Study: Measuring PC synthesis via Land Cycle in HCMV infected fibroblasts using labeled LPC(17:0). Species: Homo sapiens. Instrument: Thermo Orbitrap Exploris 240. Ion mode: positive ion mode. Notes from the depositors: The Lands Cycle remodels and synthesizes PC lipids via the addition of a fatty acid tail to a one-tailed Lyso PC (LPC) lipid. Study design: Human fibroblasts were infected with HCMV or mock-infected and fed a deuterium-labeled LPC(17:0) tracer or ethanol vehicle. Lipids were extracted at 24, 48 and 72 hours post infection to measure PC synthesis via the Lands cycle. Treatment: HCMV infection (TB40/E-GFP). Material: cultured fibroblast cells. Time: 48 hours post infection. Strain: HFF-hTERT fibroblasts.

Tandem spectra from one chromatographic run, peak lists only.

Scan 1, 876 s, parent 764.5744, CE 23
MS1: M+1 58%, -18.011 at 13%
++++, > 70 %: 102.128. ++, 10–30 %: 663.454 607.390. +, ≤ 10 %: 551.330 454.715 415.247 293.881 149.912 85.101 85.088.

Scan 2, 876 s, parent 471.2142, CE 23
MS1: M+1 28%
++++, > 70 %: 471.214. +, ≤ 10 %: 436.201 405.322 342.395 300.175 237.133 219.123 67.909.

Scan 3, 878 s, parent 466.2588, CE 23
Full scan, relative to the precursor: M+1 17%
++++, > 70 %: 381.168. +++, 30–70 %: 460.021 433.061 274.229 196.174 169.938 75.019.

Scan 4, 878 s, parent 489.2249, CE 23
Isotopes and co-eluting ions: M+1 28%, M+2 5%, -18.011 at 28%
++++, > 70 %: 489.225. +, ≤ 10 %: 433.251 418.997 302.970 219.971 129.937 117.080 96.112.

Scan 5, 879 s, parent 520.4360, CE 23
++++, > 70 %: 331.619 291.127 187.406 186.530 166.754 164.982 133.542 132.223 94.979 88.715 62.374 58.235 57.378 56.126.

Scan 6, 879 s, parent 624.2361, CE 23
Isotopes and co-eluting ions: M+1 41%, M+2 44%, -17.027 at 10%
++++, > 70 %: 370.105 239.094. +++, 30–70 %: 213.088 184.968 73.997.

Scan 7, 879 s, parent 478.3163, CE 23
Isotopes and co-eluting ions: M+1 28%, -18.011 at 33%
++++, > 70 %: 397.414 199.869 182.038 137.182 110.099 74.108 71.942 57.013.

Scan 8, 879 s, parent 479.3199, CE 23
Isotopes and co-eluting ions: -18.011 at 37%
++++, > 70 %: 405.663 233.775 179.021 68.975 56.015.

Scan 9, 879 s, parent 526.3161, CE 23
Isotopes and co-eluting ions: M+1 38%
++++, > 70 %: 441.224. +++, 30–70 %: 327.202 215.773 133.086. ++, 10–30 %: 288.034 124.970 83.030 64.894 56.908.

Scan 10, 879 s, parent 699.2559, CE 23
++++, > 70 %: 102.128. +++, 30–70 %: 601.517 537.486 509.456 221.084. ++, 10–30 %: 631.731 579.539 561.872 453.393 250.729 103.027.

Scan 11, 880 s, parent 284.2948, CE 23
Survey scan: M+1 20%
++++, > 70 %: 284.295.

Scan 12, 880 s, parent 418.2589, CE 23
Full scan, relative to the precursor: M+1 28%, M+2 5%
++++, > 70 %: 315.305 279.191.

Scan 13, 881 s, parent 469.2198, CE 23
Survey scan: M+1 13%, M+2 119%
++++, > 70 %: 469.219. +, ≤ 10 %: 420.110 192.051 181.957 176.207 70.044 51.002.

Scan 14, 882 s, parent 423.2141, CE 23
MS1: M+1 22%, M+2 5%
++++, > 70 %: 423.214. +, ≤ 10 %: 376.120 350.128 336.109 194.126 133.086 89.060 76.875 54.033.

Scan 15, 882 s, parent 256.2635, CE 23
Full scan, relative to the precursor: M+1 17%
++++, > 70 %: 256.263.

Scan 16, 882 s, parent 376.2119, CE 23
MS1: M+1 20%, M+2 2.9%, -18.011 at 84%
++++, > 70 %: 376.214 204.167 164.120. +++, 30–70 %: 351.403 218.819 82.907 74.989 50.955.

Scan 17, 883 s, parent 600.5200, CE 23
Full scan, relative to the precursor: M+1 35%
++++, > 70 %: 390.397 313.193 239.240 211.122 93.109 89.060.

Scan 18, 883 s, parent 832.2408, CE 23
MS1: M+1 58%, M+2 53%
++++, > 70 %: 355.070. ++, 10–30 %: 429.090 415.037 299.062 281.051. +, ≤ 10 %: 489.059 359.028 355.096 239.095 221.085 189.160 177.136 122.865.

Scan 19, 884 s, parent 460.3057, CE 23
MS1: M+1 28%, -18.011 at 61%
++++, > 70 %: 460.306 435.945 421.942 277.072 143.851 104.112 58.960.

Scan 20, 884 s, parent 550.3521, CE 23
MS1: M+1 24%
++++, > 70 %: 290.669 288.429 273.493 211.966 211.463 194.743 188.985 151.748 116.716 105.758 83.645 74.614.

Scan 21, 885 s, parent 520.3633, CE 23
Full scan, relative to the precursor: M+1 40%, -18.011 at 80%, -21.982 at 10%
++++, > 70 %: 314.308 284.325 272.873 90.864.

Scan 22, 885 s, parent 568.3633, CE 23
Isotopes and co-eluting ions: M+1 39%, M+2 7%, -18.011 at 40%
++++, > 70 %: 483.272. +++, 30–70 %: 378.918 263.028 68.882.

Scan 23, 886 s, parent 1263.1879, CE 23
++++, > 70 %: 202.089. +++, 30–70 %: 557.766 298.679 212.985 169.978 147.097.

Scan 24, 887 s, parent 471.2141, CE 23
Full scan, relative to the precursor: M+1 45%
++++, > 70 %: 471.215. +, ≤ 10 %: 406.891 405.322 258.132 217.941 204.201 115.067.

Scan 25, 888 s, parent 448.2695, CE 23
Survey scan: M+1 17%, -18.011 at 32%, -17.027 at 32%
++++, > 70 %: 430.150. +++, 30–70 %: 342.171 161.194 130.130 123.094 84.890 82.992 76.920 52.077.

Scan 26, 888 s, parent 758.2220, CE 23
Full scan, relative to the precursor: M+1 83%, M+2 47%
++++, > 70 %: 299.062. +++, 30–70 %: 503.107 429.088 415.036 359.029 355.070 281.051. ++, 10–30 %: 239.094 221.085 149.045. +, ≤ 10 %: 341.018 295.103 225.043 167.055.

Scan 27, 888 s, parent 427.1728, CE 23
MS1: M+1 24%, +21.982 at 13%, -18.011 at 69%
++++, > 70 %: 427.173. +, ≤ 10 %: 387.357 371.793 356.155 307.957 225.860 215.846 137.866 127.112 123.084 96.051.

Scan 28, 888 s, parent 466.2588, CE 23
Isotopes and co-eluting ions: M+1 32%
++++, > 70 %: 464.502 435.677 358.963 262.996 164.116 156.847 153.122.

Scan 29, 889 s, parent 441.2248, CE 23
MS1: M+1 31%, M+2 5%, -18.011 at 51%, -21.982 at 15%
++++, > 70 %: 441.224. +, ≤ 10 %: 64.977.

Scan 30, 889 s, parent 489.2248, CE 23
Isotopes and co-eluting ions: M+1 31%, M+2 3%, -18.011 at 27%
++++, > 70 %: 489.225. +, ≤ 10 %: 457.236 433.251 377.188 335.821 197.204 177.980 155.178 67.098.

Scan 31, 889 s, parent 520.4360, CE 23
++++, > 70 %: 431.744 422.864 193.164 135.143. +++, 30–70 %: 165.178 147.082 129.907 118.160 85.999.

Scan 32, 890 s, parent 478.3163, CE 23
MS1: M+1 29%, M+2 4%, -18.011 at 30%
++++, > 70 %: 355.758 220.462 97.527 56.043 50.880.

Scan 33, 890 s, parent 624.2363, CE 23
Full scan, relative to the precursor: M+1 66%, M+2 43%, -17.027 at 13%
++++, > 70 %: 295.103. +++, 30–70 %: 496.674 403.115 273.217 206.935 96.111 72.085.

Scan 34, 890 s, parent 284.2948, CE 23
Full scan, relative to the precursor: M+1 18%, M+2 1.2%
++++, > 70 %: 284.295.

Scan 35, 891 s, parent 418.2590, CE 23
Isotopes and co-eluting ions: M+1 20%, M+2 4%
++++, > 70 %: 385.243 331.330 217.273 175.224 100.961.

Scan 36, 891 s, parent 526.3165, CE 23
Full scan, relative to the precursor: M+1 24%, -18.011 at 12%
++++, > 70 %: 441.225. +++, 30–70 %: 327.201. ++, 10–30 %: 442.225 259.744 146.189 133.086 104.933 97.957 69.937 68.929.

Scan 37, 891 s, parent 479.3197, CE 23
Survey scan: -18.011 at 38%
++++, > 70 %: 372.077 273.920 216.928 122.857.

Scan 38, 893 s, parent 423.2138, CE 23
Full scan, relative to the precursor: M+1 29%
++++, > 70 %: 423.214. +, ≤ 10 %: 365.262 210.927 177.112 89.060 77.908.

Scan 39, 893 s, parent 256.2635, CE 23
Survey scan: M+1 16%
++++, > 70 %: 256.263. +, ≤ 10 %: 256.185.

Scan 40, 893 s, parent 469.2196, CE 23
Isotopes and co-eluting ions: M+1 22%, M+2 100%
++++, > 70 %: 469.219. +, ≤ 10 %: 147.990 130.142 119.068 101.027.

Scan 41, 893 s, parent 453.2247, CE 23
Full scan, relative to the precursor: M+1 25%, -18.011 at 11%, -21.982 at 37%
++++, > 70 %: 453.224. +, ≤ 10 %: 155.143 127.111 95.085 81.070 71.086 55.084.

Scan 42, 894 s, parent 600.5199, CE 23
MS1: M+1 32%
++++, > 70 %: 590.603 209.757 158.171 146.871 85.933 75.009 72.040.

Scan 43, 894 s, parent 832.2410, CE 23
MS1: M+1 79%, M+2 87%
++++, > 70 %: 355.070. ++, 10–30 %: 429.091 415.038 359.029 299.062 281.052 239.095 221.085. +, ≤ 10 %: 767.560 688.508 684.645 547.216 473.155 366.682.

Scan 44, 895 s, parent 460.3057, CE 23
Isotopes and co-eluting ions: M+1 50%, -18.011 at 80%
++++, > 70 %: 335.172 319.203 283.047 135.062 100.075.

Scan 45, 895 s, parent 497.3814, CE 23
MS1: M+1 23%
++++, > 70 %: 497.382. +, ≤ 10 %: 473.866 427.189 130.910 103.938.

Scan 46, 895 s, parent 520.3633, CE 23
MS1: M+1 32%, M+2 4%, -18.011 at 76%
++++, > 70 %: 280.573 274.939 162.464 85.203 58.199.

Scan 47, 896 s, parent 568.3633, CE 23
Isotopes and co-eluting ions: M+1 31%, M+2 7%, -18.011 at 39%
++++, > 70 %: 483.272. +++, 30–70 %: 166.983 128.940. ++, 10–30 %: 530.100 370.659 311.901 162.919 155.142.

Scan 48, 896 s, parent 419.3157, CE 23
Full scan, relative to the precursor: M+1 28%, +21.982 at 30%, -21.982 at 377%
++++, > 70 %: 363.173 202.066. +++, 30–70 %: 256.767 230.019 130.892 114.069 73.900 70.065 59.077.

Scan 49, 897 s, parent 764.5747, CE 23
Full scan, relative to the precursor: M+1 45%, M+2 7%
++++, > 70 %: 102.128. +++, 30–70 %: 663.454. ++, 10–30 %: 607.392. +, ≤ 10 %: 675.937 495.017 431.225 95.990 80.065.

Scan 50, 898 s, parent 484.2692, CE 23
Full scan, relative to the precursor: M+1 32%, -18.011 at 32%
++++, > 70 %: 484.275. ++, 10–30 %: 467.358 399.178 107.967. +, ≤ 10 %: 430.163 387.926 376.082 291.204 245.002 177.112 155.201 153.897 133.086 55.038.

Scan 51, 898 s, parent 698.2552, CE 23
++++, > 70 %: 102.128. +++, 30–70 %: 537.488 509.457 397.330 369.121 295.103 221.085. ++, 10–30 %: 481.425 364.395 284.973 262.135 239.095 156.938 137.942.

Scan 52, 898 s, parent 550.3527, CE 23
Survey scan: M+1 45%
++++, > 70 %: 516.419 367.180 312.301 171.943 135.938 77.971 68.966.

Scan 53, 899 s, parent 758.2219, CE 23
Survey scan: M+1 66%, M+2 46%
++++, > 70 %: 299.062. +++, 30–70 %: 503.107 429.089 415.036 359.028 355.070 281.051. ++, 10–30 %: 239.095 221.085. +, ≤ 10 %: 369.123 341.020 225.043 167.056 149.045.

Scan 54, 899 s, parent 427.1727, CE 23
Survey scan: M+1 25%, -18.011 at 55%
++++, > 70 %: 427.172. +, ≤ 10 %: 402.402 207.858 156.146.

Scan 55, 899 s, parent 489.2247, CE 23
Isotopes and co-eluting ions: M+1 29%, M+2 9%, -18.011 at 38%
++++, > 70 %: 489.225. +, ≤ 10 %: 433.248 377.188 307.118 103.944 100.005 80.066.

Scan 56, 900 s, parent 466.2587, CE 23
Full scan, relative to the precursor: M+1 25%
++++, > 70 %: 420.027 305.683 233.216 140.816 79.966 69.927.

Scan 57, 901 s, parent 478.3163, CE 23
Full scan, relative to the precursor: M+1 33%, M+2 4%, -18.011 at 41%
++++, > 70 %: 445.482 391.459 339.824 270.176 260.934 172.817 118.847.

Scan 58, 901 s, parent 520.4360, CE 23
++++, > 70 %: 493.879 390.055 390.023 305.346 303.855 300.062 288.871 68.005.

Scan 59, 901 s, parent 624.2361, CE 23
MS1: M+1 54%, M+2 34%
++++, > 70 %: 387.868 367.015 196.146 185.951 155.063 149.152.

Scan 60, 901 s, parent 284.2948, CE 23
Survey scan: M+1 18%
++++, > 70 %: 284.295.

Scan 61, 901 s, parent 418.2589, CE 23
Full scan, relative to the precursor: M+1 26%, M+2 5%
++++, > 70 %: 391.394 329.781 206.111 90.105.

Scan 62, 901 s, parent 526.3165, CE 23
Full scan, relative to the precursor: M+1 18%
++++, > 70 %: 441.224. +++, 30–70 %: 327.201 107.967. ++, 10–30 %: 338.706 104.973.

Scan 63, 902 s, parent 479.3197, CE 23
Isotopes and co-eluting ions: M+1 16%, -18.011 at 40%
++++, > 70 %: 361.334 360.221 201.250 76.879 61.079.

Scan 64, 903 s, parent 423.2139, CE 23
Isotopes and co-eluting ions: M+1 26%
++++, > 70 %: 423.214. +, ≤ 10 %: 276.759 228.226 133.086 89.060 72.906.

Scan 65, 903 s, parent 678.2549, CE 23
++++, > 70 %: 654.457 641.394 555.222 450.742 408.951 282.845 200.032 158.972 111.121 79.112.

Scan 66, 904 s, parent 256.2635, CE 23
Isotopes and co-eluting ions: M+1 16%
++++, > 70 %: 256.263. +, ≤ 10 %: 256.186.

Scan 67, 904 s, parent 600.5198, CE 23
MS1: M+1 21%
++++, > 70 %: 498.527 383.936 341.014 337.333 278.253 140.065 105.039 80.073 76.000.

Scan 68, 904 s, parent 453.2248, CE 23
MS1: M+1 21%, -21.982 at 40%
++++, > 70 %: 453.224. +, ≤ 10 %: 314.373 306.934 270.849 228.940 183.174 155.143 150.979 145.971 114.076 95.085 89.060 81.070 57.070.

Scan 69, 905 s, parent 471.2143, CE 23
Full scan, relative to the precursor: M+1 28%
++++, > 70 %: 471.214. +, ≤ 10 %: 405.321 259.082 237.133 231.157 109.961.

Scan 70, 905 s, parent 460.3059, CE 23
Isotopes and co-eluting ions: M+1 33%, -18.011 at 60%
++++, > 70 %: 390.472 349.386 212.132 151.977 151.968.

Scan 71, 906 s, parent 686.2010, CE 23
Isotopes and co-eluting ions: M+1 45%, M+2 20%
++++, > 70 %: 431.086. +++, 30–70 %: 430.089 429.089 361.026 357.067 355.070. ++, 10–30 %: 686.204 359.028 356.070 239.095. +, ≤ 10 %: 360.030 343.017 295.103 221.084.

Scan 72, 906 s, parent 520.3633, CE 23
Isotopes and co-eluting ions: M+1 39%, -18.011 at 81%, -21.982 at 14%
++++, > 70 %: 466.712 366.234 218.092 69.964 62.094.

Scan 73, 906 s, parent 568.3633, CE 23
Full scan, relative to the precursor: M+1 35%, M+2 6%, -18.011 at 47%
++++, > 70 %: 483.271. ++, 10–30 %: 452.283 125.925 110.150.

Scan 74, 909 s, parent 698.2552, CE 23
++++, > 70 %: 102.128. +++, 30–70 %: 537.489 509.457 369.121 295.103 239.096. ++, 10–30 %: 606.576 485.698 379.754 221.085 188.238.

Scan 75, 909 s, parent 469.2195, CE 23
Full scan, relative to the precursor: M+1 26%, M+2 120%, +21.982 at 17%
++++, > 70 %: 469.219. +, ≤ 10 %: 388.456 266.745 190.193 102.945.

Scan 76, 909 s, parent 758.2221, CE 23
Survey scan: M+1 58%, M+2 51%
++++, > 70 %: 299.062. +++, 30–70 %: 503.107 429.089 415.036 359.029 355.070 281.051. ++, 10–30 %: 341.018 239.095 221.084 149.045. +, ≤ 10 %: 295.103 225.044 184.074.

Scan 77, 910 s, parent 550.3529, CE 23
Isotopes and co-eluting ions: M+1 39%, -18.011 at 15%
++++, > 70 %: 479.893 353.023 212.051 153.148.

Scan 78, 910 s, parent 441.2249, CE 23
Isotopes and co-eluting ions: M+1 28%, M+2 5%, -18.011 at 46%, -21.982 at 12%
++++, > 70 %: 441.224. +, ≤ 10 %: 441.298.

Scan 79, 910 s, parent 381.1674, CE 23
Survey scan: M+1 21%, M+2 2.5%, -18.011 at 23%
++++, > 70 %: 381.167. +, ≤ 10 %: 378.106.

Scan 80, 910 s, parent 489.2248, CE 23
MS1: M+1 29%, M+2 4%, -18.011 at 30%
++++, > 70 %: 489.225. +, ≤ 10 %: 433.252 433.092 377.190 301.359 242.117 173.065 163.064 133.844 123.070.

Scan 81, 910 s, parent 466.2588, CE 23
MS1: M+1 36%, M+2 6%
++++, > 70 %: 381.169 147.192 107.967 86.008. +++, 30–70 %: 95.950 83.020.

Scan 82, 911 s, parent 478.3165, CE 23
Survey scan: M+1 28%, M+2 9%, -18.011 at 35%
++++, > 70 %: 291.223 269.898 101.098 86.036.

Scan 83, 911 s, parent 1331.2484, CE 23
++++, > 70 %: 149.133. +++, 30–70 %: 1096.875 571.866 559.153 491.302 474.075 386.408 380.392 259.217.

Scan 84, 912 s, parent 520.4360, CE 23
++++, > 70 %: 362.860 312.107 229.772 174.854 148.137 60.039.

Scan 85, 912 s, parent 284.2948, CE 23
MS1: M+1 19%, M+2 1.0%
++++, > 70 %: 284.295.

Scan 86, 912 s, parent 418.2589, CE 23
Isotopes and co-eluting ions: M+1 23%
++++, > 70 %: 339.877 326.711 278.889 194.105 95.128 68.947 59.040.

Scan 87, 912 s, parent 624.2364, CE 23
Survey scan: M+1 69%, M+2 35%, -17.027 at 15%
++++, > 70 %: 369.119 338.258 326.028 295.104 239.095 228.165 164.170 73.939 69.099.

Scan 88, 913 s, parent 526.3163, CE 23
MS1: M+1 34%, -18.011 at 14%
++++, > 70 %: 441.223. ++, 10–30 %: 507.945 327.201 290.742 272.832 220.165 209.116 186.896 133.086 101.141 84.119.

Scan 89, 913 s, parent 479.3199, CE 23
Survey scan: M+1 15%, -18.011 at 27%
++++, > 70 %: 463.212 259.763 259.116 185.987 54.038 52.030.

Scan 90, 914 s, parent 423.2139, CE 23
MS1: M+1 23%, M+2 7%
++++, > 70 %: 423.214. +, ≤ 10 %: 369.292 330.701 303.855 302.025 183.147 152.862 151.200 89.060 85.101 75.893 55.046.

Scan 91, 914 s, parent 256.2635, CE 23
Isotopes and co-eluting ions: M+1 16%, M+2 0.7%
++++, > 70 %: 256.263. +, ≤ 10 %: 256.186.
